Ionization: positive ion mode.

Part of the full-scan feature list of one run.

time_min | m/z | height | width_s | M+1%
15.26 | 605.587 | 1.7e1 | 6 | -
15.26 | 401.296 | 1.3e1 | 8 | -
15.26 | 663.680 | 1.2e1 | 8 | -
15.26 | 101.012 | 4.0e1 | 31 | -
15.26 | 580.578 | 3.7e1 | 12 | -
15.26 | 453.799 | 3.4e1 | 5 | -
15.26 | 535.509 | 2.3e1 | 4 | -
15.26 | 498.517 | 2.1e1 | 6 | -
15.26 | 494.824 | 1.7e1 | 7 | -
15.26 | 521.487 | 1.2e1 | 4 | -
15.27 | 661.643 | 1.9e1 | 5 | -
15.27 | 583.607 | 1.5e1 | 15 | -
15.27 | 484.388 | 1.4e1 | 5 | -
15.27 | 584.488 | 1.4e1 | 4 | -
15.27 | 580.206 | 1.3e1 | 4 | -
15.27 | 590.259 | 1.0e1 | 4 | -
15.28 | 634.629 | 3.5e1 | 7 | -
15.28 | 286.911 | 2.6e1 | 8 | -
15.28 | 630.591 | 2.4e1 | 7 | -
15.28 | 664.695 | 2.3e1 | 5 | -
15.28 | 537.525 | 1.8e1 | 6 | -
15.28 | 589.247 | 1.7e1 | 4 | -
15.28 | 643.605 | 1.5e1 | 5 | -
15.28 | 617.589 | 1.4e1 | 5 | -
15.28 | 527.533 | 1.2e1 | 4 | -
15.29 | 284.918 | 5.0e1 | 10 | -
15.29 | 646.627 | 2.5e1 | 4 | -
15.29 | 637.652 | 2.2e1 | 8 | -
15.29 | 662.648 | 2.2e1 | 4 | -
15.29 | 586.539 | 1.7e1 | 7 | -
15.29 | 427.309 | 1.3e1 | 4 | -
15.29 | 285.916 | 1.2e1 | 5 | -
15.29 | 429.317 | 9.2e0 | 6 | -
15.30 | 223.994 | 4.6e1 | 32 | -
15.30 | 671.633 | 1.4e1 | 5 | -
15.30 | 244.897 | 1.3e1 | 4 | -
15.31 | 578.565 | 3.9e1 | 21 | -
15.31 | 512.518 | 2.8e1 | 4 | -
15.31 | 371.109 | 2.4e1 | 4 | -
15.31 | 124.971 | 1.7e1 | 6 | -
15.31 | 654.614 | 1.6e1 | 8 | -
15.31 | 715.193 | 1.4e1 | 11 | -
15.31 | 592.278 | 1.4e1 | 4 | -
15.31 | 113.519 | 1.3e1 | 4 | -
15.31 | 101.969 | 1.3e1 | 18 | -
15.31 | 598.643 | 1.2e1 | 4 | -
15.31 | 588.557 | 3.3e1 | 5 | -
15.31 | 546.508 | 2.8e1 | 7 | -
15.31 | 595.602 | 2.2e1 | 8 | -
15.31 | 509.495 | 1.7e1 | 3 | -
15.31 | 514.536 | 1.6e1 | 4 | -
15.31 | 558.500 | 1.4e1 | 6 | -
15.31 | 516.461 | 1.1e1 | 5 | -
15.31 | 449.274 | 1.0e1 | 4 | -
15.32 | 541.210 | 3.8e1 | 9 | -
15.32 | 453.791 | 2.7e1 | 4 | -
15.32 | 572.512 | 2.2e1 | 4 | -
15.32 | 556.595 | 2.0e1 | 9 | -
15.32 | 577.548 | 1.9e1 | 5 | -
15.32 | 494.815 | 1.9e1 | 14 | -
15.32 | 619.599 | 1.9e1 | 7 | -
15.32 | 700.668 | 1.5e1 | 6 | -
15.32 | 701.665 | 1.1e1 | 8 | -
15.32 | 500.532 | 1.1e1 | 6 | -
15.32 | 580.214 | 1.0e1 | 5 | -
15.33 | 165.996 | 4.6e1 | 26 | -
15.33 | 482.481 | 2.2e1 | 7 | -
15.33 | 481.324 | 1.7e1 | 4 | -
15.33 | 530.469 | 1.6e1 | 4 | -
15.33 | 185.991 | 1.3e1 | 3 | -
15.33 | 702.550 | 1.1e1 | 3 | -
15.33 | 336.316 | 1.0e1 | 5 | -
15.34 | 550.543 | 4.9e1 | 19 | -
15.34 | 580.590 | 4.1e1 | 4 | -
15.34 | 508.496 | 3.1e1 | 6 | -
15.34 | 520.487 | 2.8e1 | 8 | -
15.34 | 633.413 | 1.7e1 | 4 | -
15.34 | 704.703 | 1.7e1 | 5 | -
15.34 | 618.425 | 1.6e1 | 5 | -
15.34 | 518.483 | 1.5e1 | 6 | -
15.34 | 136.026 | 1.4e1 | 10 | -
15.34 | 521.499 | 1.2e1 | 3 | -
15.34 | 569.192 | 1.2e1 | 4 | -
15.34 | 667.688 | 1.2e1 | 5 | -
15.34 | 215.899 | 1.0e1 | 5 | -
15.34 | 613.550 | 1.0e1 | 4 | -
15.35 | 117.966 | 3.6e1 | 7 | -
15.35 | 617.445 | 3.4e1 | 3 | -
15.35 | 650.668 | 2.2e1 | 3 | -
15.35 | 506.475 | 2.1e1 | 6 | -
15.35 | 599.407 | 1.8e1 | 3 | -
15.35 | 113.971 | 1.7e1 | 5 | -
15.35 | 102.511 | 1.2e1 | 22 | -
15.35 | 589.429 | 1.1e1 | 6 | -
15.36 | 114.018 | 3.1e1 | 43 | -
15.36 | 540.547 | 3.1e1 | 3 | -
15.36 | 633.614 | 1.9e1 | 5 | -
15.36 | 314.287 | 1.7e1 | 5 | -
15.36 | 633.448 | 1.2e1 | 6 | -
15.36 | 380.340 | 1.2e1 | 5 | -
15.37 | 616.587 | 3.0e1 | 11 | -
15.37 | 496.497 | 2.6e1 | 5 | -
15.37 | 603.558 | 2.5e1 | 6 | -
15.37 | 117.964 | 2.0e1 | 11 | -
15.37 | 601.562 | 1.6e1 | 4 | -
15.37 | 693.646 | 1.6e1 | 4 | -
15.37 | 666.596 | 1.4e1 | 5 | -
15.37 | 302.902 | 1.2e1 | 4 | -
15.37 | 499.501 | 1.1e1 | 8 | -
15.37 | 466.443 | 9.5e0 | 4 | -
15.37 | 550.537 | 4.3e1 | 5 | -
15.37 | 622.621 | 3.8e1 | 5 | -
15.37 | 577.559 | 2.6e1 | 7 | -
15.37 | 167.991 | 2.3e1 | 7 | -
15.37 | 158.970 | 2.1e1 | 6 | -
15.37 | 595.609 | 2.0e1 | 4 | -
15.37 | 156.995 | 1.9e1 | 17 | -
15.37 | 629.583 | 1.6e1 | 5 | -
15.37 | 480.450 | 1.5e1 | 4 | -
15.37 | 535.511 | 1.5e1 | 6 | -
15.38 | 610.631 | 3.5e1 | 12 | -
15.38 | 588.544 | 3.5e1 | 4 | -
15.38 | 565.551 | 2.7e1 | 5 | -
15.38 | 542.570 | 1.8e1 | 6 | -
15.38 | 532.506 | 1.7e1 | 4 | -
15.38 | 651.664 | 1.6e1 | 4 | -
15.39 | 574.543 | 3.9e1 | 6 | -
15.39 | 688.668 | 2.7e1 | 6 | -
15.39 | 715.204 | 1.6e1 | 8 | -
15.39 | 113.523 | 1.1e1 | 4 | -
15.40 | 338.347 | 3.2e1 | 6 | -
15.40 | 637.637 | 3.0e1 | 5 | -
15.40 | 572.528 | 2.3e1 | 4 | -
15.40 | 715.188 | 1.6e1 | 5 | -
15.40 | 492.471 | 1.6e1 | 4 | -
15.40 | 670.636 | 1.4e1 | 10 | -
15.40 | 627.564 | 1.3e1 | 5 | -
15.40 | 188.982 | 1.2e1 | 8 | -
15.41 | 596.625 | 3.2e1 | 10 | -
15.41 | 600.555 | 3.0e1 | 12 | -
15.41 | 602.580 | 2.5e1 | 3 | -
15.41 | 537.520 | 2.4e1 | 10 | -
15.41 | 544.495 | 1.5e1 | 4 | -
15.41 | 258.911 | 1.3e1 | 4 | -
15.42 | 524.518 | 3.8e1 | 4 | -
15.42 | 562.549 | 3.7e1 | 5 | -
15.42 | 534.506 | 3.0e1 | 3 | -
15.42 | 113.973 | 1.8e1 | 3 | -
15.42 | 547.518 | 1.5e1 | 6 | -
15.42 | 585.522 | 1.1e1 | 4 | -
15.42 | 483.495 | 9.1e0 | 4 | -
15.42 | 618.602 | 4.4e1 | 4 | -
15.42 | 578.575 | 4.3e1 | 4 | -
15.42 | 609.617 | 2.8e1 | 20 | -
15.42 | 100.959 | 2.5e1 | 4 | -
15.42 | 621.629 | 2.1e1 | 8 | -
15.42 | 480.461 | 1.8e1 | 4 | -
15.42 | 385.298 | 1.7e1 | 6 | -
15.42 | 470.489 | 1.3e1 | 3 | -
15.42 | 533.496 | 1.2e1 | 4 | -
15.42 | 247.891 | 9.9e0 | 5 | -
15.43 | 678.666 | 2.6e1 | 4 | -
15.43 | 581.598 | 2.6e1 | 5 | -
15.43 | 467.286 | 2.1e1 | 6 | -
15.43 | 598.556 | 1.9e1 | 5 | -
15.43 | 599.526 | 1.1e1 | 4 | -
15.44 | 536.527 | 4.1e1 | 6 | -
15.44 | 619.591 | 2.4e1 | 4 | -
15.44 | 586.530 | 2.3e1 | 4 | -
15.44 | 692.692 | 2.2e1 | 4 | -
15.44 | 543.209 | 1.6e1 | 3 | -
15.44 | 380.334 | 1.3e1 | 2 | -
15.44 | 497.497 | 1.3e1 | 6 | -
15.45 | 608.608 | 4.3e1 | 4 | -
15.45 | 632.616 | 4.2e1 | 16 | -
15.45 | 520.495 | 2.7e1 | 3 | -
15.45 | 637.651 | 2.2e1 | 3 | -
15.45 | 651.653 | 1.9e1 | 4 | -
15.45 | 555.588 | 1.6e1 | 4 | -
15.45 | 699.684 | 1.0e1 | 6 | -
15.46 | 608.616 | 4.3e1 | 21 | -
15.46 | 604.591 | 4.3e1 | 14 | -
15.46 | 607.598 | 3.0e1 | 8 | -
15.46 | 674.657 | 2.4e1 | 4 | -
15.46 | 506.470 | 2.4e1 | 11 | -
15.46 | 561.528 | 1.9e1 | 4 | -
15.46 | 485.286 | 1.8e1 | 5 | -
15.46 | 401.292 | 1.6e1 | 3 | -
15.46 | 609.372 | 1.4e1 | 5 | -
15.46 | 485.493 | 9.9e0 | 5 | -
15.47 | 576.554 | 5.0e1 | 20 | -
15.47 | 580.586 | 4.5e1 | 8 | -
15.47 | 520.488 | 2.7e1 | 4 | -
15.47 | 508.285 | 2.3e1 | 6 | -
15.47 | 633.611 | 2.1e1 | 4 | -
15.47 | 649.655 | 2.1e1 | 4 | -
15.47 | 408.363 | 1.5e1 | 5 | -
15.48 | 592.587 | 4.5e1 | 18 | -
15.48 | 662.664 | 3.0e1 | 10 | -
15.48 | 102.094 | 1.0e1 | 6 | -
15.48 | 562.541 | 5.2e1 | 6 | -
15.48 | 186.984 | 4.8e1 | 24 | -
15.48 | 618.592 | 4.1e1 | 3 | -
15.48 | 582.594 | 4.0e1 | 9 | -
15.48 | 510.509 | 3.7e1 | 8 | -
15.48 | 575.535 | 2.4e1 | 4 | -
15.48 | 656.611 | 1.8e1 | 7 | -
15.48 | 100.962 | 1.6e1 | 8 | -
15.48 | 357.266 | 1.5e1 | 5 | -
15.48 | 928.271 | 1.2e1 | 4 | -
15.48 | 185.990 | 1.2e1 | 5 | -
15.48 | 658.522 | 1.1e1 | 4 | -
15.48 | 470.465 | 1.0e1 | 5 | -
15.49 | 616.585 | 3.3e1 | 10 | -
15.49 | 603.571 | 2.5e1 | 4 | -
15.49 | 565.565 | 2.3e1 | 2 | -
15.49 | 623.632 | 2.3e1 | 4 | -
15.49 | 573.520 | 1.7e1 | 9 | -
15.49 | 541.219 | 1.6e1 | 4 | -
15.49 | 689.667 | 1.4e1 | 6 | -
15.50 | 284.916 | 3.0e1 | 7 | -
15.50 | 525.519 | 2.4e1 | 6 | -
15.50 | 676.679 | 2.3e1 | 4 | -
15.50 | 693.700 | 1.2e1 | 6 | -
15.51 | 590.564 | 4.7e1 | 5 | -
15.51 | 510.502 | 3.9e1 | 6 | -
15.51 | 650.662 | 3.8e1 | 19 | -
15.51 | 563.541 | 3.4e1 | 9 | -
15.51 | 630.602 | 2.8e1 | 8 | -
15.51 | 579.568 | 2.5e1 | 6 | -
15.51 | 647.629 | 2.4e1 | 9 | -
15.51 | 511.502 | 2.3e1 | 3 | -
15.51 | 182.195 | 2.1e1 | 11 | -
15.51 | 683.630 | 1.2e1 | 4 | -
15.51 | 495.483 | 1.2e1 | 3 | -
15.51 | 471.335 | 1.1e1 | 4 | -
15.51 | 463.397 | 1.0e1 | 4 | -
15.52 | 553.557 | 3.7e1 | 5 | -
15.52 | 660.649 | 3.2e1 | 18 | -
15.52 | 508.501 | 2.3e1 | 4 | -
15.52 | 649.645 | 2.2e1 | 3 | -
15.52 | 663.493 | 1.7e1 | 7 | -
15.52 | 497.508 | 1.4e1 | 4 | -
15.52 | 626.546 | 1.2e1 | 6 | -
15.53 | 540.555 | 4.2e1 | 7 | -
15.53 | 648.651 | 4.1e1 | 6 | -
15.53 | 690.700 | 2.9e1 | 3 | -
15.53 | 453.792 | 2.4e1 | 8 | -
15.53 | 457.337 | 1.6e1 | 4 | -
15.53 | 583.612 | 1.5e1 | 5 | -
15.53 | 620.620 | 4.7e1 | 11 | -
15.53 | 593.584 | 3.5e1 | 7 | -
15.53 | 146.987 | 3.1e1 | 11 | -
15.54 | 568.588 | 4.4e1 | 11 | -
15.54 | 590.576 | 4.4e1 | 5 | -
15.54 | 546.504 | 2.9e1 | 13 | -
15.54 | 607.604 | 2.5e1 | 3 | -
15.54 | 498.508 | 2.4e1 | 8 | -
15.54 | 598.636 | 2.0e1 | 5 | -
15.54 | 113.968 | 1.4e1 | 10 | -
15.55 | 581.588 | 3.5e1 | 13 | -
15.55 | 586.531 | 2.9e1 | 5 | -
15.55 | 676.670 | 2.8e1 | 5 | -
15.55 | 142.992 | 2.5e1 | 6 | -
15.55 | 256.911 | 1.7e1 | 6 | -
15.55 | 456.451 | 1.2e1 | 5 | -
15.55 | 928.256 | 1.1e1 | 5 | -
15.56 | 618.606 | 3.9e1 | 5 | -
15.56 | 551.537 | 3.7e1 | 20 | -
15.56 | 630.612 | 3.5e1 | 4 | -
15.56 | 628.579 | 3.2e1 | 6 | -
15.56 | 182.193 | 2.4e1 | 4 | -
15.56 | 715.207 | 2.4e1 | 4 | -
15.56 | 675.658 | 2.2e1 | 4 | -
15.56 | 597.615 | 1.7e1 | 6 | -
15.56 | 677.660 | 1.5e1 | 4 | -
15.56 | 521.500 | 1.5e1 | 5 | -
15.56 | 480.466 | 1.4e1 | 4 | -
15.56 | 470.481 | 1.3e1 | 4 | -
15.57 | 554.568 | 5.0e1 | 15 | -
15.57 | 662.669 | 3.8e1 | 6 | -
15.57 | 553.551 | 3.2e1 | 4 | -
15.57 | 635.639 | 2.6e1 | 10 | -
15.57 | 633.611 | 2.0e1 | 3 | -
15.57 | 511.511 | 2.0e1 | 5 | -
15.57 | 103.960 | 1.9e1 | 6 | -
15.57 | 716.703 | 1.7e1 | 4 | -
15.57 | 467.286 | 1.5e1 | 5 | -
15.57 | 241.893 | 1.4e1 | 11 | -
15.58 | 624.638 | 3.9e1 | 6 | -
15.58 | 560.530 | 3.2e1 | 17 | -
15.58 | 611.637 | 2.7e1 | 4 | -
15.58 | 577.550 | 2.6e1 | 8 | -
15.58 | 642.609 | 2.5e1 | 11 | -
15.58 | 651.672 | 2.0e1 | 7 | -
15.58 | 158.969 | 1.5e1 | 5 | -
15.58 | 679.674 | 1.4e1 | 5 | -
15.58 | 141.956 | 1.4e1 | 5 | -
15.58 | 314.274 | 1.3e1 | 6 | -
15.58 | 499.511 | 1.3e1 | 11 | -
15.58 | 385.296 | 1.0e1 | 3 | -
15.58 | 524.520 | 4.9e1 | 9 | -
15.58 | 631.593 | 2.5e1 | 5 | -
15.58 | 663.664 | 2.1e1 | 5 | -
15.58 | 673.640 | 1.8e1 | 4 | -
15.58 | 706.736 | 1.6e1 | 4 | -
15.58 | 102.097 | 1.1e1 | 3 | -
15.59 | 562.538 | 4.3e1 | 4 | -
15.59 | 284.919 | 4.3e1 | 8 | -
15.59 | 565.557 | 3.9e1 | 6 | -
15.59 | 573.536 | 1.7e1 | 5 | -
15.59 | 124.967 | 1.6e1 | 8 | -
15.59 | 655.595 | 1.1e1 | 5 | -
15.59 | 380.334 | 1.0e1 | 4 | -
15.60 | 534.510 | 3.1e1 | 11 | -
15.60 | 583.595 | 2.1e1 | 9 | -
15.60 | 429.407 | 2.1e1 | 4 | -
15.60 | 708.707 | 1.6e1 | 4 | -
15.60 | 147.941 | 1.0e1 | 8 | -
15.61 | 576.559 | 5.3e1 | 10 | -
15.61 | 563.539 | 2.9e1 | 3 | -
15.61 | 523.499 | 2.1e1 | 5 | -
15.61 | 532.498 | 2.0e1 | 3 | -
15.61 | 555.577 | 1.9e1 | 5 | -
15.61 | 470.473 | 1.4e1 | 9 | -
15.61 | 100.960 | 1.4e1 | 5 | -
15.61 | 685.675 | 1.0e1 | 4 | -
15.61 | 105.958 | 1.0e1 | 14 | -
15.62 | 548.524 | 4.6e1 | 27 | -
15.62 | 524.530 | 4.4e1 | 4 | -
15.62 | 648.642 | 3.6e1 | 6 | -
15.62 | 537.524 | 3.2e1 | 8 | -
15.62 | 614.569 | 2.8e1 | 6 | -
15.62 | 599.419 | 2.6e1 | 5 | -
15.62 | 617.586 | 2.4e1 | 5 | -
15.62 | 518.474 | 2.0e1 | 7 | -
15.62 | 112.087 | 1.9e1 | 9 | -
15.62 | 680.706 | 1.9e1 | 5 | -
15.62 | 102.093 | 1.2e1 | 4 | -
15.62 | 113.521 | 1.2e1 | 4 | -
15.63 | 536.517 | 5.1e1 | 4 | -
15.63 | 622.633 | 4.8e1 | 22 | -
15.63 | 522.511 | 4.5e1 | 12 | -
15.63 | 574.538 | 4.3e1 | 9 | -
15.63 | 587.539 | 2.2e1 | 3 | -
15.63 | 716.208 | 1.0e1 | 5 | -
15.64 | 632.612 | 4.8e1 | 4 | -
15.64 | 550.533 | 4.7e1 | 4 | -
15.64 | 638.651 | 3.9e1 | 6 | -
15.64 | 569.601 | 2.4e1 | 3 | -
15.64 | 615.408 | 1.7e1 | 7 | -
15.64 | 629.594 | 1.6e1 | 5 | -
15.64 | 538.543 | 4.4e1 | 3 | -
15.64 | 565.561 | 3.9e1 | 11 | -
15.64 | 142.995 | 2.3e1 | 15 | -
15.64 | 584.610 | 2.2e1 | 5 | -
15.64 | 244.892 | 1.6e1 | 7 | -
15.64 | 673.655 | 1.6e1 | 6 | -
15.64 | 445.323 | 1.4e1 | 5 | -
15.64 | 492.462 | 1.3e1 | 5 | -
15.64 | 167.993 | 1.2e1 | 5 | -
15.65 | 313.270 | 3.1e1 | 3 | -
15.65 | 662.659 | 3.1e1 | 2 | -
15.65 | 539.544 | 2.9e1 | 6 | -
15.65 | 688.675 | 2.3e1 | 9 | -
15.65 | 645.621 | 2.2e1 | 7 | -
15.65 | 589.556 | 2.1e1 | 4 | -
15.65 | 541.552 | 1.9e1 | 4 | -
15.65 | 500.528 | 1.3e1 | 15 | -
15.65 | 468.469 | 9.9e0 | 7 | -
15.66 | 510.501 | 3.8e1 | 7 | -
15.66 | 572.522 | 2.6e1 | 5 | -
15.66 | 509.494 | 1.9e1 | 4 | -
15.66 | 561.526 | 1.6e1 | 4 | -
15.67 | 524.521 | 5.2e1 | 14 | -
15.67 | 245.885 | 3.4e1 | 14 | -
15.67 | 484.403 | 2.7e1 | 5 | -
15.67 | 611.632 | 2.2e1 | 9 | -
15.67 | 690.696 | 2.1e1 | 4 | -
15.67 | 472.489 | 1.3e1 | 3 | -
15.67 | 149.940 | 1.0e1 | 5 | -
15.67 | 708.508 | 1.0e1 | 4 | -
15.68 | 596.613 | 4.2e1 | 19 | -
15.68 | 540.553 | 4.1e1 | 4 | -
15.68 | 534.503 | 3.6e1 | 12 | -
15.68 | 633.616 | 3.3e1 | 7 | -
15.68 | 548.529 | 3.3e1 | 5 | -
15.68 | 549.523 | 2.9e1 | 8 | -
15.68 | 631.608 | 2.6e1 | 5 | -
15.68 | 647.629 | 2.3e1 | 5 | -
15.68 | 528.556 | 1.9e1 | 12 | -
15.68 | 718.731 | 1.5e1 | 6 | -
15.68 | 286.915 | 1.1e1 | 5 | -
15.69 | 616.589 | 4.8e1 | 8 | -
15.69 | 646.637 | 4.4e1 | 11 | -
15.69 | 581.585 | 3.1e1 | 5 | -
15.69 | 429.409 | 2.7e1 | 2 | -
15.69 | 555.569 | 2.6e1 | 4 | -
15.69 | 659.632 | 2.5e1 | 4 | -
15.69 | 494.826 | 1.2e1 | 7 | -
